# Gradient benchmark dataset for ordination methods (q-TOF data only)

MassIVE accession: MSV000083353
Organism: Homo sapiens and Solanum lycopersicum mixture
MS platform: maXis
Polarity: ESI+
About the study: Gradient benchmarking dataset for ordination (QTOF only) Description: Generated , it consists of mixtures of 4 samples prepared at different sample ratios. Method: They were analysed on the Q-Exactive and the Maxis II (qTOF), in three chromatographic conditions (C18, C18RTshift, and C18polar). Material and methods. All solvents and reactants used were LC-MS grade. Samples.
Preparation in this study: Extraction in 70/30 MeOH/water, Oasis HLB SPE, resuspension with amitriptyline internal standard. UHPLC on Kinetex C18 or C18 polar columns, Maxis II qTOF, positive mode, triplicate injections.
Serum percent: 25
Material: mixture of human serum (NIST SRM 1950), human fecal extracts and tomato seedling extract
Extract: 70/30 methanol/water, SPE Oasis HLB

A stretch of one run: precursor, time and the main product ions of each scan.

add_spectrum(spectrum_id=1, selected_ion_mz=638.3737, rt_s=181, mz_values=[128.069, 142.085, 161.130, 255.210, 293.082, 299.240, 307.094, 325.107, 326.117, 351.086, 352.085, 572.353, 574.375, 602.021], intensity_values=[0.39, 0.36, 0.14, 0.16, 0.22, 0.15, 0.24, 1.00, 0.13, 0.71, 0.13, 0.29, 0.22, 0.19])

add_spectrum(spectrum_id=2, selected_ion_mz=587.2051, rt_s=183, mz_values=[125.060, 145.096, 156.081, 177.003, 197.079, 262.991, 277.091, 323.145, 393.967, 464.202, 465.220, 475.981, 558.012, 587.213], intensity_values=[0.05, 0.04, 0.04, 0.03, 0.04, 0.03, 0.04, 0.03, 0.04, 0.05, 0.03, 0.07, 0.20, 1.00])

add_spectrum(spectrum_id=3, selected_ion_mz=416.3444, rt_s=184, mz_values=[103.056, 121.061, 151.110, 161.134, 162.136, 255.211, 256.209, 273.191, 273.221, 274.223, 331.215, 398.335, 399.346, 414.333], intensity_values=[0.18, 0.22, 0.18, 1.00, 0.50, 0.52, 0.34, 0.26, 0.66, 0.18, 0.25, 0.65, 0.30, 0.24])

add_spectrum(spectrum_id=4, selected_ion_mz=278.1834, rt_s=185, mz_values=[91.053, 105.068, 117.069, 155.085, 178.077, 179.085, 191.084, 192.090, 193.099, 203.086, 204.093, 205.100, 218.109, 233.131], intensity_values=[0.19, 0.32, 0.39, 0.31, 0.34, 0.37, 1.00, 0.29, 0.17, 0.34, 0.36, 0.60, 0.64, 0.77])

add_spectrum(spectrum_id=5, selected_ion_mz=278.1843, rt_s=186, mz_values=[91.053, 105.068, 117.069, 155.084, 178.077, 179.084, 191.084, 192.090, 203.084, 204.092, 205.100, 218.108, 233.132, 278.188], intensity_values=[0.25, 0.38, 0.48, 0.32, 0.31, 0.35, 1.00, 0.28, 0.40, 0.38, 0.60, 0.74, 0.58, 0.21])

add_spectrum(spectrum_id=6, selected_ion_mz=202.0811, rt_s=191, mz_values=[91.053, 103.053, 115.053, 116.058, 117.069, 118.071, 126.046, 127.053, 128.055, 131.049, 145.064, 146.066, 155.059, 156.062], intensity_values=[0.08, 0.29, 0.20, 0.05, 0.48, 0.05, 0.04, 0.22, 0.03, 0.03, 1.00, 0.14, 0.88, 0.10])

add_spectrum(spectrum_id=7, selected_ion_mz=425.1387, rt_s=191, mz_values=[121.062, 221.119, 223.094, 224.067, 225.074, 226.078, 227.127, 231.069, 266.103, 293.171, 327.160, 423.235], intensity_values=[0.08, 0.05, 0.05, 1.00, 0.14, 0.06, 0.10, 0.04, 0.04, 0.05, 0.05, 0.05])

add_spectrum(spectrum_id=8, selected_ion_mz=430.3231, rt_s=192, mz_values=[84.068, 112.073, 113.079, 124.109, 142.123, 147.116, 161.133, 162.139, 173.131, 271.206, 273.222, 412.319, 413.322, 414.334], intensity_values=[0.03, 0.27, 0.03, 0.06, 0.04, 0.04, 0.17, 0.04, 0.04, 0.18, 0.03, 1.00, 0.42, 0.16])

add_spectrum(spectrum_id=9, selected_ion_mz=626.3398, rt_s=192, mz_values=[393.969, 414.303, 415.305, 456.986, 476.997, 477.990, 478.991, 540.008, 541.009, 542.008, 559.023, 622.031, 623.034, 624.033], intensity_values=[0.03, 0.06, 0.03, 0.03, 0.03, 0.03, 0.07, 0.04, 0.15, 0.04, 0.03, 0.04, 1.00, 0.36])

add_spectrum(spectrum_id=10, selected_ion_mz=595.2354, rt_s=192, mz_values=[121.065, 161.057, 164.069, 175.038, 201.056, 235.074, 263.068, 267.102, 277.084, 293.081, 295.096, 296.098, 321.074, 432.178], intensity_values=[0.07, 0.14, 0.07, 0.09, 0.06, 0.08, 0.11, 0.10, 0.23, 0.07, 1.00, 0.19, 0.37, 0.08])

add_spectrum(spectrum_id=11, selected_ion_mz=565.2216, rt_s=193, mz_values=[121.063, 147.044, 171.044, 219.080, 223.074, 237.091, 247.075, 248.078, 263.071, 265.086, 266.089, 291.064, 292.066, 402.169], intensity_values=[0.18, 0.08, 0.05, 0.06, 0.04, 0.10, 0.31, 0.06, 0.18, 1.00, 0.18, 0.55, 0.10, 0.11])

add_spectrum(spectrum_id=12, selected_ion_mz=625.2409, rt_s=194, mz_values=[201.054, 265.086, 293.080, 307.097, 325.107, 326.110, 351.086, 352.090, 462.191, 477.990, 540.006, 558.019, 622.029, 623.032], intensity_values=[0.06, 0.06, 0.11, 0.17, 0.48, 0.10, 0.30, 0.06, 0.07, 0.07, 0.16, 0.06, 1.00, 0.33])

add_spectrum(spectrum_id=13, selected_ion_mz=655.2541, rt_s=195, mz_values=[151.070, 177.054, 194.079, 201.054, 265.083, 293.082, 294.085, 307.099, 325.106, 326.112, 351.087, 352.091, 462.191, 463.196], intensity_values=[0.09, 0.17, 0.17, 0.16, 0.15, 0.15, 0.08, 0.20, 1.00, 0.14, 0.45, 0.10, 0.30, 0.08])

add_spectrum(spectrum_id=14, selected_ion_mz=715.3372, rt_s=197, mz_values=[87.095, 159.110, 197.077, 201.035, 293.116, 365.105, 387.140, 421.119, 501.115, 544.092, 553.292, 603.251, 679.203, 713.347], intensity_values=[0.43, 0.37, 0.41, 0.45, 0.38, 1.00, 0.39, 0.37, 0.39, 0.55, 0.50, 0.37, 0.68, 0.72])

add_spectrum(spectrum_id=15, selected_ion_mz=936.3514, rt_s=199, mz_values=[121.064, 349.108, 471.141, 497.129, 512.173, 538.148, 608.222, 634.210, 635.211, 771.290, 772.298, 799.281, 800.294, 801.286], intensity_values=[0.30, 0.13, 0.39, 0.12, 0.20, 0.40, 0.20, 0.35, 0.20, 0.71, 0.29, 1.00, 0.55, 0.16])

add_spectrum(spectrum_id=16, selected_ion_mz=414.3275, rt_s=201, mz_values=[133.100, 145.100, 147.117, 157.100, 159.115, 161.134, 253.195, 254.198, 269.192, 271.204, 394.309, 396.325, 397.328, 412.321], intensity_values=[0.15, 0.19, 0.15, 0.35, 0.17, 0.17, 1.00, 0.25, 0.21, 0.89, 0.17, 0.92, 0.36, 0.62])

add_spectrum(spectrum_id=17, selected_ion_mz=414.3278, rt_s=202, mz_values=[121.100, 133.100, 145.100, 147.117, 157.101, 159.117, 175.111, 197.131, 253.195, 254.198, 271.204, 272.208, 396.326, 397.328], intensity_values=[0.12, 0.13, 0.15, 0.22, 0.35, 0.22, 0.18, 0.11, 1.00, 0.22, 0.65, 0.12, 0.98, 0.26])

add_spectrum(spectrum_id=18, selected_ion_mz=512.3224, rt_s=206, mz_values=[86.095, 104.104, 105.105, 125.001, 159.113, 184.073, 185.078, 257.045, 258.117, 311.256, 334.235, 381.194, 494.257, 494.316], intensity_values=[0.02, 0.16, 0.02, 0.07, 0.02, 1.00, 0.06, 0.02, 0.02, 0.03, 0.03, 0.02, 0.02, 0.05])

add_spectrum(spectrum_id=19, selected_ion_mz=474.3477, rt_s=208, mz_values=[147.117, 149.096, 161.131, 162.132, 163.110, 255.211, 273.221, 274.224, 385.310, 386.315, 396.326, 414.335, 415.339, 456.348], intensity_values=[0.07, 0.18, 0.29, 0.08, 0.11, 0.33, 1.00, 0.21, 0.23, 0.09, 0.20, 0.90, 0.28, 0.10])

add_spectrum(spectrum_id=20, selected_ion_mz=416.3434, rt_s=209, mz_values=[124.110, 126.126, 145.100, 147.115, 159.115, 161.131, 162.134, 173.131, 255.210, 256.213, 273.221, 274.224, 398.341, 399.343], intensity_values=[0.07, 0.11, 0.07, 0.16, 0.12, 1.00, 0.13, 0.08, 0.74, 0.13, 0.97, 0.19, 0.92, 0.28])

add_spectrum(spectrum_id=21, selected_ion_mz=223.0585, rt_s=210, mz_values=[151.024, 169.034, 191.001, 192.003, 194.998, 196.974, 198.992, 207.031, 208.031, 209.012, 210.011, 210.989, 211.008, 214.986], intensity_values=[0.09, 0.28, 0.93, 0.11, 0.11, 0.19, 0.09, 0.84, 0.13, 1.00, 0.12, 0.06, 0.09, 0.13])

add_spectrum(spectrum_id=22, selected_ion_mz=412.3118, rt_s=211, mz_values=[107.048, 114.090, 126.128, 147.117, 149.132, 161.132, 175.112, 255.214, 269.190, 270.194, 273.222, 394.311, 395.315, 398.345], intensity_values=[0.17, 0.27, 0.23, 0.18, 0.45, 0.60, 0.19, 0.29, 0.86, 0.29, 0.37, 1.00, 0.23, 0.36])

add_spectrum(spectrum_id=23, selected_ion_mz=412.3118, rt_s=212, mz_values=[107.049, 124.110, 126.126, 133.064, 149.132, 161.133, 173.094, 175.111, 213.128, 255.206, 269.190, 270.190, 394.311, 395.312], intensity_values=[0.16, 0.14, 0.25, 0.19, 0.42, 0.45, 0.14, 0.14, 0.14, 0.13, 1.00, 0.20, 0.80, 0.30])

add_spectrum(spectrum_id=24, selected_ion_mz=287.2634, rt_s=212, mz_values=[226.216, 227.218, 270.243], intensity_values=[1.00, 0.16, 0.11])

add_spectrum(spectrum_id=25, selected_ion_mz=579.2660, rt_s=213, mz_values=[105.063, 123.042, 133.099, 149.129, 161.134, 163.114, 173.129, 255.207, 261.224, 287.270, 324.034, 357.229, 416.344, 560.396], intensity_values=[0.37, 0.32, 0.30, 0.35, 0.47, 0.29, 0.37, 0.48, 1.00, 0.32, 0.35, 0.28, 0.35, 0.38])

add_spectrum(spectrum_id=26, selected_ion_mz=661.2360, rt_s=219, mz_values=[337.192, 473.182, 531.210, 559.217, 560.230, 587.212, 588.221, 602.022, 619.241, 620.140, 620.177, 620.242, 621.243, 622.240], intensity_values=[0.04, 0.04, 0.04, 0.38, 0.05, 0.13, 0.10, 0.06, 1.00, 0.04, 0.03, 0.50, 0.23, 0.05])

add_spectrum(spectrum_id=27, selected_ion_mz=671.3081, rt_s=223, mz_values=[200.047, 223.095, 285.127, 344.153, 344.652, 347.093, 365.115, 367.254, 421.125, 509.273, 510.273, 597.292, 602.029, 669.364], intensity_values=[0.07, 0.08, 0.08, 0.13, 0.10, 0.16, 0.23, 0.07, 0.10, 1.00, 0.30, 0.08, 0.14, 0.07])

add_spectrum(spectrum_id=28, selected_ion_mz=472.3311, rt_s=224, mz_values=[149.095, 149.130, 161.132, 163.110, 271.206, 272.207, 383.293, 394.308, 395.311, 412.280, 412.319, 413.321, 454.323, 454.341], intensity_values=[0.10, 0.08, 0.25, 0.09, 1.00, 0.24, 0.24, 0.14, 0.05, 0.09, 0.88, 0.16, 0.06, 0.07])

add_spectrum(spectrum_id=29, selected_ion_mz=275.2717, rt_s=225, mz_values=[88.073, 89.079, 102.088, 106.085, 113.069, 137.054, 205.103, 212.236, 213.238, 230.247, 256.263, 257.264, 258.266, 275.276], intensity_values=[0.12, 0.06, 0.13, 0.28, 0.04, 0.04, 0.03, 0.14, 0.05, 0.32, 1.00, 0.15, 0.06, 0.53])

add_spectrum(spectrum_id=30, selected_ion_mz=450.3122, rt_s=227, mz_values=[147.115, 159.114, 161.133, 175.146, 177.125, 185.133, 189.162, 201.163, 215.179, 321.259, 339.267, 340.269, 414.300, 415.300], intensity_values=[0.27, 0.32, 0.32, 0.29, 0.31, 0.27, 0.25, 0.68, 0.41, 0.47, 0.77, 0.22, 1.00, 0.31])

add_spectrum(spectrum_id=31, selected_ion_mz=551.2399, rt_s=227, mz_values=[107.083, 121.100, 133.101, 135.116, 145.099, 149.130, 159.118, 173.130, 191.000, 215.179, 233.190, 234.191, 307.227, 325.236], intensity_values=[0.08, 0.09, 0.10, 0.21, 0.11, 0.10, 0.11, 0.13, 0.07, 0.70, 1.00, 0.16, 0.08, 0.15])

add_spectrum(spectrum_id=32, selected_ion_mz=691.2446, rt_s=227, mz_values=[257.074, 471.131, 540.003, 541.009, 589.192, 600.217, 602.020, 633.238, 634.285, 659.240, 660.234, 673.243, 676.248, 677.229], intensity_values=[0.30, 0.37, 1.00, 0.31, 0.64, 0.38, 0.65, 0.40, 0.29, 0.40, 0.43, 0.49, 0.30, 0.29])

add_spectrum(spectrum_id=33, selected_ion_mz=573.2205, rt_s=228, mz_values=[97.027, 149.020, 181.088, 193.078, 211.030, 230.990, 249.003, 255.127, 309.139, 341.044, 347.218, 348.221, 386.683], intensity_values=[0.05, 0.06, 0.08, 0.05, 0.05, 0.16, 0.06, 0.07, 0.06, 0.11, 1.00, 0.20, 0.06])

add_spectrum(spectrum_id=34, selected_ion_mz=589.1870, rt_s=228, mz_values=[123.113, 219.018, 264.971, 282.979, 289.148, 300.954, 300.989, 302.996, 307.159, 339.214, 363.192, 375.028, 475.996, 558.022], intensity_values=[0.17, 0.12, 0.37, 0.60, 0.35, 0.13, 1.00, 0.13, 0.58, 0.13, 0.20, 0.15, 0.17, 0.31])

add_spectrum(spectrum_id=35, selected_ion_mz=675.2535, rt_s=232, mz_values=[409.166, 545.239, 556.200, 573.173, 573.234, 574.240, 575.236, 601.220, 602.236, 633.256, 634.259, 635.254, 636.261, 672.328], intensity_values=[0.03, 0.04, 0.02, 0.03, 0.15, 0.11, 0.07, 0.07, 0.06, 1.00, 0.45, 0.18, 0.06, 0.04])

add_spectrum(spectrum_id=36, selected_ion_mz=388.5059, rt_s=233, mz_values=[93.071, 105.068, 106.072, 111.040, 119.073, 121.060, 130.070, 171.068, 189.041, 330.079], intensity_values=[0.09, 1.00, 0.12, 0.07, 0.06, 0.15, 0.06, 0.05, 0.07, 0.06])

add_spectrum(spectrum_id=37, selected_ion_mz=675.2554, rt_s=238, mz_values=[555.210, 556.173, 573.195, 602.033, 617.222, 643.243, 644.247, 645.237, 646.222, 657.266, 660.246, 661.245, 662.242, 675.263], intensity_values=[0.03, 0.03, 0.02, 0.02, 0.03, 0.03, 0.06, 0.03, 0.05, 0.02, 0.12, 0.05, 0.03, 1.00])

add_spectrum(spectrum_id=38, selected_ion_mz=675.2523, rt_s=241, mz_values=[497.180, 498.182, 556.195, 557.200, 558.204, 616.221, 643.241, 644.246, 645.249, 646.248, 647.254, 657.255, 658.258, 659.256], intensity_values=[0.12, 0.07, 0.09, 0.12, 0.06, 0.10, 0.56, 1.00, 0.58, 0.23, 0.06, 0.58, 0.30, 0.18])

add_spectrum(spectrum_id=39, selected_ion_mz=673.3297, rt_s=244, mz_values=[497.188, 498.195, 511.203, 511.287, 556.201, 557.204, 571.221, 643.241, 644.248, 645.249, 657.254, 658.260, 659.263, 673.339], intensity_values=[0.19, 0.12, 0.11, 0.23, 0.23, 0.20, 0.13, 0.54, 0.95, 0.48, 1.00, 0.40, 0.12, 0.94])

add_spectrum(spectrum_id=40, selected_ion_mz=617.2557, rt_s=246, mz_values=[95.085, 121.104, 185.043, 265.006, 283.018, 284.019, 324.044, 335.259, 336.263, 357.061, 475.995, 478.003, 540.008, 558.015], intensity_values=[0.03, 0.04, 0.03, 0.05, 1.00, 0.05, 0.03, 0.32, 0.07, 0.03, 0.03, 0.03, 0.09, 0.03])

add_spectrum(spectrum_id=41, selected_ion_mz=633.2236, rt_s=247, mz_values=[172.953, 190.962, 228.981, 298.978, 316.998, 317.178, 335.191, 349.161, 367.182, 453.174, 471.181, 472.187, 489.192, 633.224], intensity_values=[0.15, 0.16, 0.11, 0.16, 0.31, 0.37, 0.21, 0.09, 0.09, 0.20, 1.00, 0.32, 0.12, 0.24])

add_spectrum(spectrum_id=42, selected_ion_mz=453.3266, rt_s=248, mz_values=[105.068, 119.085, 133.102, 135.115, 145.101, 159.116, 173.131, 187.148, 189.163, 201.163, 213.163, 215.179, 219.175, 407.332], intensity_values=[0.21, 0.29, 0.26, 0.23, 0.28, 0.40, 0.27, 0.37, 0.65, 1.00, 0.25, 0.39, 0.40, 0.27])

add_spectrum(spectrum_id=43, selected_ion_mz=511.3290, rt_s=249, mz_values=[310.180, 467.345, 511.337], intensity_values=[0.05, 0.19, 1.00])

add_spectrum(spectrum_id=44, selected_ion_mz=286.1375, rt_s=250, mz_values=[115.053, 116.057, 135.042, 136.046, 143.047, 144.052, 145.059, 151.096, 159.042, 171.043, 172.042, 173.059, 201.055, 202.057], intensity_values=[0.30, 0.03, 0.31, 0.05, 0.26, 0.04, 0.02, 0.03, 0.09, 0.25, 0.02, 0.12, 1.00, 0.12])

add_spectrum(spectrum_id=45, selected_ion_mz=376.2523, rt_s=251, mz_values=[125.069, 126.055, 208.144, 209.128, 210.128, 218.130, 219.123, 274.192, 275.178, 292.203, 293.188, 294.187, 302.186, 303.191], intensity_values=[0.14, 0.07, 0.16, 0.91, 0.09, 0.31, 0.11, 0.06, 0.46, 0.87, 0.50, 0.09, 1.00, 0.27])

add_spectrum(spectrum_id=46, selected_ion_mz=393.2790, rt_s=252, mz_values=[209.126, 218.127, 219.114, 275.177, 292.202, 293.188, 302.143, 302.184, 303.187, 351.188, 373.963, 376.259, 377.260, 378.267], intensity_values=[0.11, 0.05, 0.03, 0.04, 0.16, 0.12, 0.02, 0.15, 0.03, 0.03, 0.02, 1.00, 0.18, 0.04])

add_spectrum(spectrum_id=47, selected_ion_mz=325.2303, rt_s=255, mz_values=[93.068, 95.084, 105.069, 107.083, 109.100, 119.085, 121.099, 131.083, 133.100, 135.116, 145.100, 159.117, 173.130, 215.179], intensity_values=[0.65, 0.72, 0.73, 0.98, 0.51, 0.45, 0.76, 0.82, 0.50, 0.74, 0.74, 0.83, 0.88, 1.00])

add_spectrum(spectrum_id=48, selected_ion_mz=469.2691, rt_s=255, mz_values=[93.069, 95.084, 97.026, 107.083, 109.026, 121.099, 127.039, 131.083, 135.117, 145.100, 173.131, 215.180, 233.186, 307.227], intensity_values=[0.32, 0.29, 0.32, 0.36, 0.22, 0.45, 0.25, 0.25, 0.22, 0.27, 0.25, 0.36, 0.29, 1.00])

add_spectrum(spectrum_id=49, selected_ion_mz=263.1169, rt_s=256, mz_values=[82.979, 97.027, 98.974, 109.022, 112.992, 131.000, 149.011, 161.015, 167.023, 170.998, 177.008, 191.025, 203.020, 227.023], intensity_values=[0.06, 0.17, 0.30, 0.07, 0.06, 0.96, 1.00, 0.07, 0.51, 0.07, 0.06, 0.10, 0.15, 0.08])

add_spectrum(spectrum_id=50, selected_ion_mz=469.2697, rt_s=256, mz_values=[93.068, 95.084, 97.027, 105.068, 107.085, 109.100, 121.099, 127.038, 131.086, 133.099, 135.116, 145.099, 215.181, 307.228], intensity_values=[0.54, 0.42, 0.68, 0.32, 0.46, 0.43, 0.63, 0.30, 0.35, 0.31, 0.46, 0.39, 0.34, 1.00])

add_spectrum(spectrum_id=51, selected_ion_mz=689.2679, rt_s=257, mz_values=[497.182, 498.180, 556.194, 557.199, 630.231, 631.237, 643.239, 657.253, 658.261, 659.263, 660.267, 671.271, 672.275, 673.275], intensity_values=[0.13, 0.07, 0.13, 0.15, 0.13, 0.09, 0.08, 0.49, 1.00, 0.68, 0.29, 0.57, 0.31, 0.15])

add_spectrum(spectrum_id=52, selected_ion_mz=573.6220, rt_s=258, mz_values=[147.029, 156.037, 158.996, 177.007, 191.022, 217.034, 263.122, 275.042, 289.149, 293.052, 305.119, 307.158, 311.065, 572.033], intensity_values=[0.24, 0.56, 0.38, 0.46, 0.39, 0.37, 0.29, 0.24, 0.66, 0.67, 0.34, 1.00, 0.54, 0.29])

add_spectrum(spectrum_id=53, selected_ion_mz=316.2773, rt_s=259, mz_values=[81.069, 91.051, 93.068, 95.084, 105.067, 119.084, 121.098, 133.103, 250.252, 260.241, 262.250, 280.262, 281.265, 298.271], intensity_values=[0.12, 0.21, 0.12, 0.56, 0.13, 0.15, 0.15, 0.11, 0.33, 0.12, 0.39, 1.00, 0.15, 0.54])

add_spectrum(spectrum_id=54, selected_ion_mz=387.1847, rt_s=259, mz_values=[115.081, 175.015, 182.085, 227.041, 231.078, 275.070, 321.198, 329.144, 331.130], intensity_values=[0.06, 1.00, 0.05, 0.07, 0.16, 0.06, 0.06, 0.07, 0.29])

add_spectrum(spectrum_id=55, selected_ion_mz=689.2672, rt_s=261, mz_values=[497.181, 539.997, 556.201, 557.204, 602.022, 657.259, 658.262, 659.263, 660.268, 661.260, 671.269, 672.265, 673.271, 674.256], intensity_values=[0.31, 0.17, 0.31, 0.18, 0.15, 0.75, 1.00, 0.66, 0.25, 0.15, 0.50, 0.34, 0.23, 0.14])

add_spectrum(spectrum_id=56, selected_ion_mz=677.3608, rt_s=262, mz_values=[109.100, 121.101, 135.116, 149.132, 159.116, 163.148, 173.131, 187.148, 243.211, 261.222, 262.225, 279.232, 335.258, 353.270], intensity_values=[0.07, 0.07, 0.10, 0.11, 0.07, 0.08, 0.12, 0.07, 0.26, 1.00, 0.19, 0.06, 0.25, 0.18])

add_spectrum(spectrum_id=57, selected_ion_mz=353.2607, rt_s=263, mz_values=[91.052, 93.069, 95.083, 107.085, 109.100, 121.100, 131.085, 133.100, 135.115, 145.099, 149.132, 159.116, 187.149, 261.222], intensity_values=[0.32, 0.52, 0.58, 0.87, 0.54, 0.43, 0.32, 0.28, 0.57, 0.35, 0.33, 0.32, 0.26, 1.00])

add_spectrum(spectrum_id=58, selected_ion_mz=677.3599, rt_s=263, mz_values=[109.100, 121.100, 135.115, 149.132, 159.117, 163.147, 173.132, 187.148, 243.211, 261.221, 262.225, 279.232, 335.258, 353.269], intensity_values=[0.08, 0.10, 0.12, 0.14, 0.07, 0.08, 0.10, 0.09, 0.24, 1.00, 0.17, 0.08, 0.25, 0.19])

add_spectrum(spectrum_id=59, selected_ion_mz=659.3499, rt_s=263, mz_values=[97.026, 121.099, 127.038, 135.116, 145.049, 149.133, 159.118, 183.065, 201.075, 243.211, 261.221, 335.259, 336.261, 479.303], intensity_values=[0.17, 0.09, 0.17, 0.08, 0.10, 0.07, 0.07, 0.08, 0.09, 0.09, 0.34, 1.00, 0.24, 0.08])

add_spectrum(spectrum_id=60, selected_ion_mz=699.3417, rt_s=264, mz_values=[156.035, 228.057, 237.064, 277.138, 321.049, 347.099, 358.166, 358.667, 359.169, 365.102, 421.133, 537.304, 538.309, 696.352], intensity_values=[0.10, 0.09, 0.05, 0.27, 0.05, 0.05, 1.00, 0.42, 0.10, 0.10, 0.07, 0.64, 0.20, 0.05])

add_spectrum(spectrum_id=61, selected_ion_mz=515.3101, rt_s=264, mz_values=[95.085, 107.084, 109.100, 121.100, 133.099, 135.115, 145.101, 149.132, 161.135, 163.146, 173.132, 187.148, 243.211, 261.223], intensity_values=[0.33, 0.24, 0.17, 0.25, 0.25, 0.39, 0.17, 0.33, 0.15, 0.15, 0.25, 0.18, 0.16, 1.00])

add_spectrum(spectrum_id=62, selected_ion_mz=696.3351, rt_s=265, mz_values=[173.131, 228.061, 243.211, 261.221, 262.225, 277.137, 293.051, 321.047, 335.257, 358.166, 358.668, 359.172, 537.302, 538.303], intensity_values=[0.12, 0.16, 0.15, 0.45, 0.16, 0.41, 0.13, 0.15, 0.12, 1.00, 0.40, 0.12, 0.82, 0.18])

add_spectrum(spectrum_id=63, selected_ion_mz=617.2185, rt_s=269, mz_values=[182.992, 201.007, 264.970, 282.979, 300.990, 317.177, 318.182, 335.189, 375.028, 391.216, 540.003, 557.207, 558.013, 599.223], intensity_values=[0.11, 0.29, 0.48, 0.94, 1.00, 0.87, 0.10, 0.60, 0.29, 0.16, 0.36, 0.22, 0.12, 0.13])

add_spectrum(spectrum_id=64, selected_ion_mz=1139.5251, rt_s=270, mz_values=[109.099, 111.044, 190.999, 209.014, 243.212, 261.217, 262.218, 333.249, 335.258, 336.260, 561.271, 562.273, 563.281, 617.214], intensity_values=[0.06, 0.05, 0.06, 0.04, 0.04, 0.13, 0.04, 0.04, 0.14, 0.07, 1.00, 0.23, 0.10, 0.04])

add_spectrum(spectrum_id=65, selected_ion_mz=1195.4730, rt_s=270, mz_values=[283.017, 337.284, 375.247, 581.204, 601.264, 617.161, 617.233, 618.237, 619.136, 619.234, 619.292, 620.235, 622.028, 623.238], intensity_values=[0.09, 0.03, 0.04, 0.03, 0.12, 0.05, 1.00, 0.37, 0.03, 0.09, 0.07, 0.05, 0.06, 0.04])

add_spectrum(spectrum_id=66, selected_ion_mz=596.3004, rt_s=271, mz_values=[95.083, 96.087, 109.101, 121.099, 135.115, 147.114, 149.132, 163.147, 243.208, 261.220, 262.227, 263.236, 337.273, 338.275], intensity_values=[0.06, 0.03, 0.05, 0.06, 0.06, 0.05, 0.03, 0.04, 0.04, 0.15, 0.03, 0.07, 1.00, 0.13])

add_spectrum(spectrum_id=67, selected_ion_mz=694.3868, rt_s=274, mz_values=[109.103, 135.115, 147.121, 149.131, 243.211, 261.220, 262.225, 293.056, 311.061, 321.048, 335.263, 353.269, 358.164, 358.667], intensity_values=[0.12, 0.18, 0.12, 0.12, 0.17, 1.00, 0.29, 0.25, 0.15, 0.15, 0.14, 0.29, 0.68, 0.21])

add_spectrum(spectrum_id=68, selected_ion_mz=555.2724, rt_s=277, mz_values=[93.068, 95.085, 109.098, 121.101, 123.114, 135.114, 149.133, 163.153, 191.001, 219.210, 220.218, 237.221, 238.219, 311.257], intensity_values=[0.08, 0.12, 0.10, 0.16, 0.15, 0.33, 0.09, 0.13, 0.12, 0.70, 0.09, 1.00, 0.09, 0.73])

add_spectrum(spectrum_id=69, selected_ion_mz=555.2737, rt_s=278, mz_values=[95.085, 107.083, 121.099, 123.114, 135.115, 137.134, 149.133, 191.005, 219.212, 237.220, 238.222, 255.232, 311.255, 312.260], intensity_values=[0.12, 0.16, 0.20, 0.11, 0.37, 0.10, 0.18, 0.10, 0.87, 1.00, 0.18, 0.10, 0.66, 0.12])

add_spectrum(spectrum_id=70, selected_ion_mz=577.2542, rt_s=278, mz_values=[146.964, 161.130, 187.145, 230.992, 240.104, 249.005, 253.195, 255.213, 261.221, 335.258, 341.051, 351.253, 352.255, 353.263], intensity_values=[0.06, 0.05, 0.05, 0.10, 0.05, 0.10, 0.10, 0.07, 0.17, 0.06, 0.14, 1.00, 0.22, 0.13])

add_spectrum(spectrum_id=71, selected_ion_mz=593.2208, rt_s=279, mz_values=[144.978, 176.948, 240.970, 242.985, 264.968, 282.978, 293.171, 300.989, 311.187, 329.199, 367.217, 375.029, 533.210, 575.208], intensity_values=[0.16, 0.16, 0.20, 0.13, 0.46, 1.00, 0.16, 0.82, 0.82, 0.23, 0.43, 0.26, 0.18, 0.20])

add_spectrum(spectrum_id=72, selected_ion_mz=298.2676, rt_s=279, mz_values=[82.062, 91.053, 93.067, 95.083, 105.068, 109.099, 136.112, 154.122, 250.251, 251.254, 260.238, 262.250, 280.260, 281.264], intensity_values=[0.11, 0.15, 0.18, 0.21, 0.26, 0.12, 0.11, 0.10, 0.55, 0.15, 0.17, 0.34, 1.00, 0.24])

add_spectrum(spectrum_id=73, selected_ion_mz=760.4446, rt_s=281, mz_values=[104.105, 120.079, 184.076, 280.276, 292.188], intensity_values=[0.38, 0.26, 0.31, 0.29, 1.00])

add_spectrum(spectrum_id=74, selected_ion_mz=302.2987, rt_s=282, mz_values=[86.057, 88.070, 106.086, 284.298, 285.297], intensity_values=[0.24, 0.29, 0.60, 1.00, 0.65])

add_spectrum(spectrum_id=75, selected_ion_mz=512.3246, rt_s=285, mz_values=[86.098, 104.103, 105.108, 124.997, 137.001, 184.073, 185.078, 209.072, 304.968, 311.268, 329.269, 355.195, 494.313], intensity_values=[0.04, 0.19, 0.05, 0.06, 0.04, 1.00, 0.07, 0.04, 0.04, 0.04, 0.05, 0.05, 0.05])

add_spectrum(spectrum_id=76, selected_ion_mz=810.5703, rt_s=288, mz_values=[84.082, 131.082, 231.053, 255.215, 309.173, 415.291, 511.286, 552.526, 792.612], intensity_values=[0.33, 0.30, 0.34, 1.00, 0.34, 0.35, 0.41, 0.34, 0.43])

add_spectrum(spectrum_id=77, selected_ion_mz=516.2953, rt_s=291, mz_values=[95.088, 104.106, 138.132, 146.981, 184.074, 187.038, 263.231, 311.253, 312.264, 447.174, 457.232, 458.230, 459.228, 516.301], intensity_values=[0.04, 0.42, 0.04, 0.22, 0.33, 0.05, 0.06, 0.24, 0.06, 0.05, 1.00, 0.24, 0.04, 0.11])

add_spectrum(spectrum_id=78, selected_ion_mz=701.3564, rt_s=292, mz_values=[84.077, 181.083, 184.075, 223.097, 237.057, 263.236, 293.049, 359.668, 365.099, 421.134, 539.317, 540.320, 541.316, 644.010], intensity_values=[0.07, 0.09, 0.09, 0.07, 0.10, 0.08, 0.07, 0.08, 0.10, 0.16, 1.00, 0.26, 0.14, 0.14])

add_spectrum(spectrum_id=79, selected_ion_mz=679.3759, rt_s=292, mz_values=[95.084, 109.101, 123.115, 133.100, 161.131, 163.147, 165.164, 245.226, 246.229, 263.236, 264.240, 337.273, 338.276, 622.024], intensity_values=[0.09, 0.10, 0.13, 0.09, 0.13, 0.13, 0.08, 0.64, 0.12, 1.00, 0.19, 0.76, 0.16, 0.08])

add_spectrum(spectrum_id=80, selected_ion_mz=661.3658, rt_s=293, mz_values=[93.068, 97.030, 103.041, 145.049, 183.065, 201.076, 203.181, 245.224, 263.236, 337.273, 338.278, 365.268, 481.322, 602.027], intensity_values=[0.07, 0.13, 0.07, 0.10, 0.11, 0.08, 0.06, 0.08, 0.26, 1.00, 0.15, 0.07, 0.08, 0.07])

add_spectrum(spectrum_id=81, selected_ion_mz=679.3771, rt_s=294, mz_values=[95.084, 109.100, 123.116, 135.115, 161.132, 163.148, 179.178, 245.226, 246.229, 263.237, 264.240, 337.274, 338.277, 622.028], intensity_values=[0.12, 0.14, 0.08, 0.08, 0.10, 0.08, 0.09, 0.65, 0.08, 1.00, 0.18, 0.67, 0.14, 0.09])

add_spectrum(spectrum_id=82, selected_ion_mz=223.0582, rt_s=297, mz_values=[142.079, 149.026, 158.961, 169.032, 171.019, 180.984, 190.998, 194.997, 196.966, 207.033, 209.010, 217.073], intensity_values=[0.13, 0.13, 0.12, 0.32, 0.13, 0.16, 0.32, 0.13, 0.15, 0.51, 1.00, 0.13])

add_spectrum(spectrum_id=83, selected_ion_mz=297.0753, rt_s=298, mz_values=[98.984, 138.065, 141.128, 225.044, 226.041, 227.022, 248.985, 265.020, 267.001, 267.998, 281.048, 283.030, 284.031, 285.021], intensity_values=[0.16, 0.13, 0.12, 0.52, 0.31, 0.16, 0.14, 0.43, 0.85, 0.32, 0.45, 1.00, 0.27, 0.30])

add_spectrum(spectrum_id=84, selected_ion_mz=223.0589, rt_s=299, mz_values=[121.023, 169.037, 190.022, 191.000, 192.002, 196.975, 207.030, 208.027, 209.012, 210.013, 211.001, 214.988], intensity_values=[0.11, 0.17, 0.14, 0.81, 0.17, 0.10, 0.98, 0.23, 1.00, 0.14, 0.16, 0.34])

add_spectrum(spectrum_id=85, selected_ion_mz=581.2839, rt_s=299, mz_values=[109.099, 121.099, 135.116, 147.117, 149.131, 161.133, 163.147, 175.147, 189.163, 245.226, 246.227, 263.237, 264.239, 337.274], intensity_values=[0.14, 0.08, 0.08, 0.09, 0.09, 0.14, 0.12, 0.09, 0.08, 0.64, 0.11, 1.00, 0.15, 0.37])

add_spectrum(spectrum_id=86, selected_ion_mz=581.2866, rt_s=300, mz_values=[95.083, 109.100, 123.115, 147.115, 149.132, 151.147, 161.131, 163.147, 175.147, 245.226, 246.228, 263.236, 264.240, 337.273], intensity_values=[0.12, 0.18, 0.12, 0.11, 0.10, 0.13, 0.12, 0.12, 0.15, 0.67, 0.12, 1.00, 0.20, 0.38])

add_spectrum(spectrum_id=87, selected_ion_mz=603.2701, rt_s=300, mz_values=[115.035, 149.023, 212.987, 230.992, 232.994, 249.004, 322.228, 341.048, 377.264, 378.267, 379.276, 419.280, 469.290, 505.311], intensity_values=[0.02, 0.03, 0.02, 0.10, 0.02, 0.12, 0.02, 0.08, 1.00, 0.26, 0.02, 0.03, 0.02, 0.03])

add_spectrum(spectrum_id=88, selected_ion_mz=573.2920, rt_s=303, mz_values=[96.087, 98.983, 155.009, 163.058, 173.018, 184.074, 239.238, 257.244, 261.036, 313.274, 314.277, 315.282, 317.063, 335.069], intensity_values=[0.01, 0.03, 0.17, 0.02, 0.04, 0.03, 0.04, 0.03, 0.05, 1.00, 0.21, 0.02, 0.01, 0.02])

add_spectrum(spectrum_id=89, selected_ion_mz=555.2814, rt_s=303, mz_values=[81.066, 95.080, 98.981, 121.100, 155.010, 157.014, 198.974, 239.236, 257.242, 279.104, 313.274, 314.277], intensity_values=[0.03, 0.03, 0.15, 0.03, 1.00, 0.04, 0.03, 0.05, 0.03, 0.03, 0.24, 0.07])

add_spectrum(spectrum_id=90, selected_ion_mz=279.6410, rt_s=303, mz_values=[86.096, 104.106, 118.920, 124.999, 136.931, 154.940, 162.945, 172.953, 184.073, 190.963, 198.967, 216.981, 219.054, 240.099], intensity_values=[0.12, 0.19, 0.18, 0.61, 0.22, 0.20, 0.17, 0.36, 1.00, 0.21, 0.17, 0.24, 0.10, 0.29])

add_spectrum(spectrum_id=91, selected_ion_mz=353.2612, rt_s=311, mz_values=[93.068, 95.084, 107.084, 109.099, 119.084, 121.100, 131.084, 133.100, 135.115, 145.100, 149.131, 159.116, 173.133, 261.220], intensity_values=[0.48, 0.55, 0.79, 0.70, 0.35, 0.66, 0.59, 0.41, 0.53, 0.46, 0.62, 0.39, 0.32, 1.00])
